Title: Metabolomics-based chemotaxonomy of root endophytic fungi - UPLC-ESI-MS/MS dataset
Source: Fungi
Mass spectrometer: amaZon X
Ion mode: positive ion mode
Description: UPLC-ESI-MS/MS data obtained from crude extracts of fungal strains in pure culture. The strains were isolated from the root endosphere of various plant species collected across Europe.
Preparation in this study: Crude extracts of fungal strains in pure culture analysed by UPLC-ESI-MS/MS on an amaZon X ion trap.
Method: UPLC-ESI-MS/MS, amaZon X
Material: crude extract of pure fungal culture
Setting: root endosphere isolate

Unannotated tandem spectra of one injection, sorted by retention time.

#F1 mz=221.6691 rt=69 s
strong (>30%): 111.037 136.866 138.053 164.116 191.006 192.851 199.964
medium (5-30%): 112.147 137.104 161.053 163.210 175.071 178.209 180.998 189.022 192.093 197.022 203.039 215.771

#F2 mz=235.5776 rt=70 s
strong (>30%): 147.105 157.070 159.070 175.110 176.054 189.038 191.097 203.037 217.011
medium (5-30%): 107.115 117.106 119.062 131.079 138.961 151.026 153.080 161.018 179.037 185.071 192.905 193.104 207.115

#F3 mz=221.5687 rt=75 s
strong (>30%): 135.992 136.928 152.959 165.022 169.147 177.991 190.928 192.991 193.928 204.897
medium (5-30%): 105.990 110.869 111.024 143.147 150.147 160.053 161.115 204.115
weak (<5%): 202.792

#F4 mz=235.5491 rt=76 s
strong (>30%): 147.087 157.009 159.101 175.027 176.068 185.036 189.065 191.046 203.060 217.012
medium (5-30%): 131.102 133.106 135.099 151.080 152.944 160.968 173.004 179.028 193.028 203.226 206.137 207.045

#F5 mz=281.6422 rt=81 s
strong (>30%): 180.022 247.262
medium (5-30%): 109.077 135.116 149.144 153.115 163.095 165.105 177.144 181.066 182.054 191.189 236.906 245.147 249.034 263.117 264.180 265.163
weak (<5%): 123.072 133.085 142.112 154.010

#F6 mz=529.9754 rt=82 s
strong (>30%): 320.072 414.911 454.980 512.041 513.001
medium (5-30%): 291.055 321.012 323.062 438.945 453.908 457.043 462.298 466.077 471.945 472.852 473.243 478.904 492.788 493.933 495.986 503.554 513.928

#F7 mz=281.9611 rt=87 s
strong (>30%): 180.010 247.180 265.195
medium (5-30%): 110.995 121.097 135.108 147.838 149.033 151.092 152.995 163.068 165.147 181.076 182.040 236.873 245.161 248.106 263.112
weak (<5%): 125.084 137.134 167.021 262.079

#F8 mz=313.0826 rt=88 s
strong (>30%): 109.068 155.988 256.000 295.064 298.085
medium (5-30%): 121.115 123.029 136.053 139.130 172.138 199.920 200.866 208.960 219.176 237.161 239.178 252.959 269.311 283.116 293.178 296.034 296.333

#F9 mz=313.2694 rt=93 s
strong (>30%): 109.099 135.147 149.099 173.147 199.950 211.955 235.067 239.207 253.117 255.961 267.022 277.178 279.023 285.178 294.053 295.146 296.020 296.257 297.866
medium (5-30%): 111.093 174.978 258.241

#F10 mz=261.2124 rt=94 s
strong (>30%): 125.022 142.029 142.959 187.995 197.057 200.959 214.022 223.991 229.022 231.116 236.991 243.262 244.917
medium (5-30%): 149.022 150.022 160.996 207.053 216.959 219.084 232.053 232.995 241.146

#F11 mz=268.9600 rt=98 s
strong (>30%): 141.038 207.050 251.090
medium (5-30%): 111.078 139.125 142.046 165.094 171.104 175.072 179.032 180.018 181.077 209.015 219.062 225.033 233.034 249.085
weak (<5%): 153.189 157.046 193.150 220.990 245.209

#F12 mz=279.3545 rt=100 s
strong (>30%): 180.019
medium (5-30%): 121.126 137.119 148.034 149.032 150.066 152.978 159.064 160.060 163.089 175.169 180.831 195.165 208.093 245.128 247.010 248.019 249.004 252.108 258.053 261.122
weak (<5%): 203.959

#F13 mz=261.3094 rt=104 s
strong (>30%): 109.111 113.053 117.082 118.975 121.928 134.022 142.046 154.115 183.022 188.148 215.182 217.024 217.254 231.131 232.997 242.958 243.198 244.959
medium (5-30%): 133.103 185.147 187.116 242.241

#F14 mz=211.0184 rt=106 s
strong (>30%): 123.037 135.006 163.897 167.014 190.866 191.121 193.036
medium (5-30%): 109.022 129.097 131.959 132.952 139.865 140.986 163.146 166.084 167.192 175.111 191.895 193.199 193.958

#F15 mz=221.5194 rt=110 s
strong (>30%): 111.055 137.082 163.140 193.052 196.875
medium (5-30%): 106.928 121.053 125.071 134.959 145.084 151.053 164.980 175.147 176.897 177.188 178.083 178.968 181.084 203.178
weak (<5%): 164.048 202.084

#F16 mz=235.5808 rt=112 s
strong (>30%): 157.101 159.083 175.052 189.111 190.999 193.098 203.008 207.050 217.050
medium (5-30%): 116.928 119.110 131.107 133.087 135.012 144.079 147.078 161.023 176.071 179.007 184.931 191.176 226.866

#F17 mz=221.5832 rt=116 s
strong (>30%): 109.066 110.862 111.897 124.022 131.146 136.991 160.990 174.991 189.850 193.028 202.834 206.990
medium (5-30%): 117.083 126.145 132.084 142.022 149.083 161.892 180.958 191.116 203.039 203.216

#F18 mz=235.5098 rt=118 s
strong (>30%): 147.073 157.104 159.078 160.983 175.139 179.109 185.045 189.071 191.077 193.047 203.049 216.996
medium (5-30%): 117.050 118.874 119.043 138.986 151.061 174.022 176.056 205.053 206.977 216.062

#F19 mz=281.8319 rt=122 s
strong (>30%): 180.002 247.219 263.179 265.212
medium (5-30%): 121.101 123.101 125.156 135.053 148.076 149.067 153.041 163.151 165.067 177.145 181.025 204.005 236.962 239.128 245.135 263.924 264.240 271.153

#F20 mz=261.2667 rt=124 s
strong (>30%): 129.834 133.053 142.081 147.153 150.991 187.147 187.939 189.209 197.053 198.241 217.959 233.085 241.163 243.017 243.282 254.150
medium (5-30%): 120.105 184.991 201.865 214.053 218.990 243.990

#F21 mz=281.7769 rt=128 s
strong (>30%): 180.046 247.175 263.188 265.219
medium (5-30%): 107.088 121.083 123.125 125.119 135.099 147.946 149.052 152.975 163.102 181.044 181.986 191.207 236.959 245.087 264.258
weak (<5%): 142.073 155.995 260.037

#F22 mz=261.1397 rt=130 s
strong (>30%): 119.959 136.021 142.053 156.990 163.178 188.022 201.959 215.116 215.928 216.959 218.115 218.834 241.835 243.037 244.054
medium (5-30%): 113.153 126.991 149.018 164.052 180.991 241.052
weak (<5%): 199.917

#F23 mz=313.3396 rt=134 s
strong (>30%): 109.079 123.039 155.985 167.024 187.083 200.035 239.093 255.948 257.085 269.143 276.696 277.051 281.176 294.965 295.128 296.223 297.179 311.773
medium (5-30%): 125.991 218.991 279.074 311.274

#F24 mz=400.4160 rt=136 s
strong (>30%): 147.024 148.107 188.982 382.684 383.176
medium (5-30%): 147.157 149.106 164.028 166.928 201.053 203.115 252.928 254.116 260.979 270.954 277.084 286.209 300.075 314.866 359.803 383.442 387.369

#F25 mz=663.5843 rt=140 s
strong (>30%): 495.199 551.235 607.319
medium (5-30%): 496.276 549.226 551.728 552.197 599.946 600.987 605.794 608.260 609.255 617.553 617.853 644.299 645.005
weak (<5%): 290.959 441.222 552.682 553.187 598.807 644.669

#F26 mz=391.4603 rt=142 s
strong (>30%): 148.966 268.095 278.942
medium (5-30%): 121.110 145.090 166.990 171.006 179.991 195.071 201.097 215.160 266.174 267.155 279.170 291.010 317.104 335.281 347.960 349.995 373.358 374.016 389.187

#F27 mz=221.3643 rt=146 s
strong (>30%): 111.006 136.982 145.022 164.995
medium (5-30%): 109.084 122.053 129.106 131.960 150.865 153.022 160.990 163.084 175.147 183.068 191.092 191.959 193.085 200.959 203.117
weak (<5%): 151.070 202.897

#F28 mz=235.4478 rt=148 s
strong (>30%): 147.068 157.091 159.110 175.104 185.040 189.084 191.123 203.044 206.994 217.049
medium (5-30%): 105.061 115.107 117.088 131.037 139.048 141.988 161.001 167.057 176.007 176.212 179.056 193.082

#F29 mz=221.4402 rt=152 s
strong (>30%): 110.929 115.023 161.000 169.115 173.140 175.116 176.053 176.991 178.022 183.183 193.116 218.865
medium (5-30%): 110.115 137.020 153.052 165.141 179.114 185.147 191.113 194.022 202.053 203.111

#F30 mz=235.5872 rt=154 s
strong (>30%): 147.179 157.112 159.117 175.040 176.062 189.054 191.090 203.041
medium (5-30%): 118.987 131.105 140.996 151.004 153.012 161.079 170.952 171.090 179.041 185.026 190.098 193.034 207.105 217.094
